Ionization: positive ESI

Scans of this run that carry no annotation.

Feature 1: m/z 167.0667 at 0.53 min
m/z (Th)	relative abundance
84.9594	6
103.0537	8
107.0463	6
109.0234	4
112.9987	6
120.0790	100
121.0826	20
149.0578	9
167.0696	56

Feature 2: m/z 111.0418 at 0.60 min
m/z (Th)	relative abundance
83.0468	10
89.9930	7
111.0438	100

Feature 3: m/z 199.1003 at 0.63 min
m/z (Th)	relative abundance
85.0310	38
99.0408	79
110.9741	49
113.0581	34
121.0625	38
124.0416	43
134.0696	35
138.0608	38
139.0763	54
140.0425	54
145.0473	41
156.0667	35
163.0876	41
163.1532	35
165.0536	40
166.0823	35
181.0120	53
181.0522	90
181.0857	100
182.0859	43
191.0372	41
192.0739	82

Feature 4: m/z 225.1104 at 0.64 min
m/z (Th)	relative abundance
95.0447	5
97.0606	4
110.0486	5
122.0937	4
125.0538	4
126.0459	4
131.9725	4
137.0397	4
138.0755	4
140.0376	5
151.0745	5
161.0198	4
162.0981	4
163.0667	3
165.0532	3
183.1407	4
184.0650	4
186.1073	4
195.0619	4
196.0999	7
206.0904	4
225.1075	100

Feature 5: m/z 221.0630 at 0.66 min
m/z (Th)	relative abundance
80.0454	14
94.0423	11
107.0791	10
116.0793	11
125.0580	13
133.0612	8
135.0402	8
139.0327	12
151.0482	13
156.0707	10
176.1191	29
177.1297	10
181.1237	13
185.0791	100
185.1190	9
186.0900	88
187.0412	12
187.0848	19
187.9593	9
203.0940	13
205.1303	9
212.0845	18

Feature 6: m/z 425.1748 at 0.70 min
m/z (Th)	relative abundance
144.0573	9
151.0367	8
163.0383	15
177.1081	10
224.1090	17
225.0768	13
225.1120	10
227.0822	9
228.0433	13
239.0868	22
241.0689	8
251.0972	13
263.0487	8
267.0049	9
291.0900	13
295.0662	9
305.0122	10
323.0755	9
325.1071	9
326.1192	9
423.1760	13
425.1765	100

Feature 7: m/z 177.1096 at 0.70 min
m/z (Th)	relative abundance
81.0687	6
97.0625	38
131.0399	4
141.0915	100
159.1009	20

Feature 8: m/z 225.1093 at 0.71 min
m/z (Th)	relative abundance
97.0262	7
108.0659	6
129.0507	9
137.0171	6
151.0728	5
154.0610	11
157.9882	9
161.0948	6
164.0975	6
166.0626	5
176.0565	8
178.0849	10
179.0881	5
187.0804	8
190.9606	8
207.0589	6
208.1066	5
209.1586	9
211.1093	5
219.0499	6
223.0414	5
225.1097	100

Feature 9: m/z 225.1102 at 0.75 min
m/z (Th)	relative abundance
81.0665	4
98.0673	4
120.0766	7
137.0600	5
139.0638	4
151.0394	6
152.1148	6
153.0856	7
163.0680	5
165.0666	6
166.0518	6
181.0495	4
183.1135	4
185.0447	7
187.0834	4
189.1614	5
192.0510	6
196.0099	5
206.0787	9
207.0311	6
209.0839	5
225.1088	100

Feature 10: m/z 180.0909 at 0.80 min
m/z (Th)	relative abundance
81.0683	7
109.0447	10
111.9683	5
113.0710	4
118.0431	15
123.0489	7
127.0076	7
127.0512	7
135.0524	5
136.0218	6
136.9975	5
145.0527	8
147.0260	5
155.0380	4
156.0771	4
159.0286	10
159.0709	4
162.0702	6
171.0852	100
173.0472	5
180.0902	41

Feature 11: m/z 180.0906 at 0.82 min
m/z (Th)	relative abundance
83.0112	6
90.9454	6
91.0279	5
98.9855	5
100.0438	7
105.0290	5
110.9751	5
116.9320	5
123.0424	7
123.0742	5
125.0574	6
127.0049	6
137.0270	8
138.0419	7
141.0209	6
144.0630	11
153.0546	6
159.0815	7
162.0741	12
163.0503	6
171.0854	100
180.0912	46

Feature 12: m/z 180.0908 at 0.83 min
m/z (Th)	relative abundance
96.9964	6
100.0332	5
107.0862	4
109.0363	7
112.9879	5
125.0930	5
127.0483	9
136.1079	5
137.0906	6
143.0889	5
143.1110	8
150.0611	6
152.0749	5
159.0283	5
162.0798	33
171.0314	4
171.0849	100
171.2150	5
180.0927	37

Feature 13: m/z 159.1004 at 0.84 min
m/z (Th)	relative abundance
81.0662	7
97.0636	37
98.0654	5
99.0410	4
111.0781	5
113.0938	5
116.9762	8
123.0829	11
140.0711	5
141.0899	100
157.0069	5

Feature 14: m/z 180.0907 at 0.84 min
m/z (Th)	relative abundance
109.0428	5
118.0433	20
126.0952	9
127.0507	11
133.0143	5
134.0642	5
144.0605	5
153.0519	4
155.0367	5
157.0887	4
162.0834	12
170.0784	6
171.0841	100
171.1682	5
180.0907	54

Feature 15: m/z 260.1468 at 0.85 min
m/z (Th)	relative abundance
79.0496	6
87.0429	6
107.0862	6
128.9989	6
135.0572	13
143.1053	16
151.0692	7
162.0791	18
167.0800	8
171.0841	100
179.0843	7
180.0900	74
181.0583	6
183.1024	6
188.0878	9
192.0690	11
194.1316	7
199.0626	8
200.0671	6
217.0759	12
236.0661	8
241.1497	7

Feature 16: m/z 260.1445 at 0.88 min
m/z (Th)	relative abundance
98.9850	7
107.0844	14
109.0377	6
110.0396	8
112.9866	5
115.0020	5
118.0447	8
125.0937	20
143.1041	5
162.0785	29
164.0776	5
167.0696	6
170.0804	6
171.0853	60
174.0591	6
177.0898	5
180.0903	100
181.0541	9
199.0676	22
203.0071	6
235.0835	6
244.1518	9

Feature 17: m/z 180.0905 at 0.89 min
m/z (Th)	relative abundance
118.0474	12
137.0554	5
144.0619	5
151.1103	7
162.0792	11
171.0849	100
172.0775	6
180.0901	60

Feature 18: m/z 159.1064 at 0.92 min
m/z (Th)	relative abundance
81.0677	5
93.0673	6
95.0841	9
97.0141	4
97.0628	28
99.0772	16
123.0771	14
139.0501	4
141.0893	100
153.0101	5
159.1044	13

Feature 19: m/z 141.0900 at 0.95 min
m/z (Th)	relative abundance
83.0455	7
84.0504	4
91.0268	6
97.0638	100
99.0683	4
113.0863	5
118.0447	18
127.0510	8
141.0883	59

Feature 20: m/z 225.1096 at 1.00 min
m/z (Th)	relative abundance
84.9544	6
85.0253	4
95.0473	5
99.0370	6
107.0897	7
119.0834	7
137.1287	6
171.0867	6
172.9899	4
177.0555	5
178.0147	4
179.0726	5
203.9959	5
207.0969	10
207.1338	4
209.0809	5
211.0614	5
225.1117	100

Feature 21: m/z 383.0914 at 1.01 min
m/z (Th)	relative abundance
97.0260	6
129.0572	9
181.0799	22
183.1001	15
185.0421	10
195.0663	13
197.0068	8
207.0316	9
207.0597	9
221.0804	8
223.0982	10
225.1082	100
226.0742	7
226.1145	10
227.0893	8
230.0231	8
232.1153	13
248.0693	7
278.0815	6
329.6535	7
340.0062	10
383.0953	70

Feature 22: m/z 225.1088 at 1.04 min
m/z (Th)	relative abundance
108.0465	5
111.0778	5
127.9995	3
131.0779	4
133.0985	4
137.0614	3
149.0809	5
149.1320	3
152.0766	4
154.9412	3
157.0592	4
163.1094	4
164.0319	4
165.0914	5
171.1163	6
183.0548	3
189.0928	3
206.0885	4
225.1078	100

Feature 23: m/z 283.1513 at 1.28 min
m/z (Th)	relative abundance
99.0410	13
123.0518	5
137.0558	7
175.0398	11
185.1297	8
193.1004	8
194.0614	7
209.0793	8
223.0926	9
225.0773	9
228.0096	9
229.1055	8
238.1400	13
239.0545	9
245.0565	8
248.1341	6
255.0349	7
265.1112	11
271.0860	6
273.0433	9
281.1245	10
283.1481	100

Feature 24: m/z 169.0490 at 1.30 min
m/z (Th)	relative abundance
79.0531	10
81.0676	12
83.0459	9
85.0606	9
95.0863	9
99.0774	10
107.0833	10
108.0893	12
109.0261	16
109.0659	27
113.9531	9
126.0359	12
127.1113	14
139.0094	9
140.0492	14
141.0472	28
141.0893	9
151.0767	15
154.0178	11
158.0430	11
167.0296	10
169.0477	100

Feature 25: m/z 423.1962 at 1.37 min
m/z (Th)	relative abundance
123.0424	6
139.0374	12
165.0516	5
205.0832	4
223.0941	100
224.0966	10
225.1082	44
226.1116	4
291.0873	19
295.0975	5

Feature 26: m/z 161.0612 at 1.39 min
m/z (Th)	relative abundance
82.0135	3
111.0219	4
115.0439	4
120.0346	22
122.0278	7
124.0135	4
129.0366	35
133.0140	3
137.0158	3
138.0430	80
139.0535	18
142.0552	3
147.0466	17
150.0526	6
151.0770	4
161.0639	100

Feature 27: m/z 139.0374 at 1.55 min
m/z (Th)	relative abundance
93.0321	7
93.0742	7
94.0643	8
100.0343	11
111.0440	6
139.0390	100

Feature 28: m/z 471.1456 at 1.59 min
m/z (Th)	relative abundance
157.1165	9
165.0542	9
169.0488	8
181.0592	11
183.0320	11
183.0610	8
207.0017	13
219.0529	8
237.1232	13
241.0972	8
253.1032	14
259.0562	12
267.9634	9
285.1779	11
317.1070	8
335.1128	9
359.1093	9
372.1433	8
392.1352	11
393.0647	10
463.1872	10
471.1457	100

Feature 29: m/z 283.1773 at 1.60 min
m/z (Th)	relative abundance
87.0417	23
89.0573	100
108.0743	20
130.0745	23
133.0862	20
133.0999	29
134.0894	21
171.1137	21
177.1126	32
182.9944	21
184.1098	20
191.0677	21
192.1796	21
195.1215	43
197.0086	23
199.0786	32
201.0468	21
205.1215	21
225.0895	21
244.0662	26
251.0789	21
266.1234	21

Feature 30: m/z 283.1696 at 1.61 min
m/z (Th)	relative abundance
89.0597	100
97.0589	22
113.0975	24
133.0819	48
140.9850	23
155.0685	23
165.0585	29
177.1113	58
178.1178	32
195.1246	32
201.0908	33
202.0664	23
205.1338	36
223.0934	26
235.0445	26
238.1402	27
242.0817	33
253.0765	45
253.1543	32
261.0721	31
265.1549	27
267.0748	26
